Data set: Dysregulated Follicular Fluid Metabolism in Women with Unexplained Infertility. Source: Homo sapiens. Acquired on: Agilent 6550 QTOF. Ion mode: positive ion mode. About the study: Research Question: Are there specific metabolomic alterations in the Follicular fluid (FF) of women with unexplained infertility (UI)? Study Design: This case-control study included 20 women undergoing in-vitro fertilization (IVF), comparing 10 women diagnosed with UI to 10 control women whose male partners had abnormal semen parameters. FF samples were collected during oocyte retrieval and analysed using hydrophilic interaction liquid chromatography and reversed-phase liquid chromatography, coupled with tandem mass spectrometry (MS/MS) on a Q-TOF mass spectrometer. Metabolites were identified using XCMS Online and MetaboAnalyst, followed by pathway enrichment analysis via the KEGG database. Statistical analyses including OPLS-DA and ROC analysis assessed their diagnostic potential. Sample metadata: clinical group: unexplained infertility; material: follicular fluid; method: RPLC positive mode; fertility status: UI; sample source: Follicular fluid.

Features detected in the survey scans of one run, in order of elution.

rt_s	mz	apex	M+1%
666	595.599	2.1e3	-
666	578.517	1.9e3	-
666	339.287	1.9e3	-
666	624.532	1.6e3	-
666	648.532	1.5e3	-
666	648.623	1.5e3	-
666	641.585	1.1e3	-
666	803.048	1.1e3	-
670	574.387	1.1e3	-
670	791.047	1.1e3	-
673	407.382	2.8e3	-
673	534.556	1.1e3	-
673	131.084	8.5e2	-
673	618.616	7.6e2	-
677	633.632	1.3e3	-
677	128.061	8.8e2	-
680	816.585	7.0e3	56
680	480.546	4.3e3	40
680	887.558	3.9e3	56
680	476.479	2.1e3	50
680	634.643	2.1e3	-
680	855.612	1.1e3	-
683	932.615	5.2e3	49
683	255.209	4.6e3	-
683	580.506	1.8e3	-
683	885.540	1.6e3	-
683	411.343	1.4e3	-
683	341.302	1.2e3	-
683	904.583	1.0e3	-
686	508.577	7.5e3	41
686	856.578	7.4e3	58
686	909.540	6.2e3	53
686	605.543	2.6e3	-
686	520.576	2.0e3	-
686	848.551	1.5e3	-
686	829.603	1.5e3	-
689	858.592	5.9e3	55
689	860.609	5.6e3	59
689	844.617	4.5e3	-
689	854.606	1.6e3	-
